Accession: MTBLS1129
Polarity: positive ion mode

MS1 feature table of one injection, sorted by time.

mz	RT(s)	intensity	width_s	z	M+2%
123.090	24	8.1e3	1	-	-
146.024	24	7.6e3	1	-	-
188.126	24	7.6e3	1	-	-
299.035	24	6.7e3	2	-	-
273.004	24	6.6e3	2	-	-
167.116	24	6.6e3	2	-	-
172.096	24	6.4e3	1	-	-
259.137	24	6.2e3	1	-	-
209.055	24	6.0e3	2	-	-
303.163	24	5.8e3	1	-	-
351.028	24	5.5e3	2	-	-
201.031	24	5.1e3	2	-	-
478.982	24	5.1e3	3	-	-
136.059	24	4.6e3	2	-	-
112.048	24	4.4e3	1	-	-
326.170	24	3.9e3	2	-	-
547.283	24	3.3e3	1	-	-
125.068	24	3.3e3	2	-	-
343.061	24	3.1e3	2	-	-
456.985	24	2.8e3	1	-	-
187.110	24	2.7e3	1	-	-
301.137	24	2.7e3	2	-	-
173.091	24	2.7e3	2	-	-
211.107	24	1.2e4	2	-	-
189.123	24	1.1e4	2	-	-
199.105	24	9.7e3	2	-	-
381.009	24	9.4e3	3	-	-
157.022	24	8.7e3	1	-	-
332.886	24	6.7e3	3	-	-
301.014	24	3.4e3	9	-	-
500.963	24	2.8e3	3	-	-
243.098	24	2.8e3	2	-	-
252.916	24	2.8e3	1	-	-
204.122	24	1.4e4	1	-	-
275.933	24	7.6e3	7	-	-
223.962	24	4.7e3	3	-	-
367.945	24	3.7e3	4	-	-
309.165	25	7.7e3	6	-	-
351.987	25	7.5e3	3	-	-
143.950	25	5.1e3	3	-	-
402.990	25	3.2e3	4	-	-
434.073	25	3.2e3	3	-	-
366.074	25	2.7e3	7	-	-
302.122	25	6.7e3	2	-	-
216.122	25	5.4e3	2	-	-
240.099	25	2.8e3	3	-	-
295.035	25	2.8e3	3	-	-
416.066	25	2.7e3	2	-	-
254.011	25	1.3e4	2	-	-
272.017	25	2.8e3	3	-	-
147.111	26	1.1e4	9	-	-
269.969	26	5.2e3	5	-	-
234.905	26	4.7e3	4	-	-
84.079	26	4.2e3	6	-	-
436.946	26	3.1e3	4	-	-
316.995	26	1.9e4	8	-	-
232.116	27	4.8e3	7	-	-
193.928	27	9.4e3	9	-	-
228.975	27	9.2e3	3	-	-
161.978	27	8.5e3	9	-	-
154.940	27	3.1e3	5	-	-
233.915	27	2.9e3	8	-	-
248.955	27	8.9e3	2	-	-
130.524	27	5.3e3	8	-	-
218.148	27	3.5e3	5	-	-
179.990	27	4.0e3	10	-	-
150.978	28	3.5e3	2	-	-
218.980	28	1.1e4	6	-	-
265.023	28	1.7e4	8	1	-
270.952	28	9.5e3	6	-	-
353.037	28	4.9e3	6	-	-
172.974	28	4.1e3	6	-	-
123.037	28	3.4e3	4	-	-
306.994	29	2.9e3	4	-	-
223.962	29	4.7e3	3	-	-
228.097	29	4.1e3	4	-	-
139.529	29	4.4e3	7	-	-
139.013	30	5.5e3	3	-	-
292.944	30	2.7e3	2	-	-
240.975	30	5.5e3	2	-	-
123.039	30	3.4e3	3	-	-
255.006	30	2.7e3	6	-	-
215.092	30	4.9e3	8	-	-
219.132	30	4.3e3	3	-	-
167.011	30	4.0e3	7	-	-
112.005	30	3.1e3	6	-	-
110.007	31	1.5e4	3	-	-
159.967	31	4.3e3	4	-	-
282.009	31	3.2e3	2	-	-
154.988	31	3.6e3	4	-	-
140.999	31	1.4e4	5	-	-
199.187	31	5.1e3	8	-	-
254.007	32	1.2e4	4	-	-
160.134	32	3.6e3	3	-	-
351.980	32	3.0e3	4	-	-
390.192	32	7.3e3	1	-	-
277.100	32	7.2e3	4	-	-
104.212	32	4.2e3	3	-	-
403.980	32	3.4e3	2	-	-
181.008	32	1.3e4	2	-	-
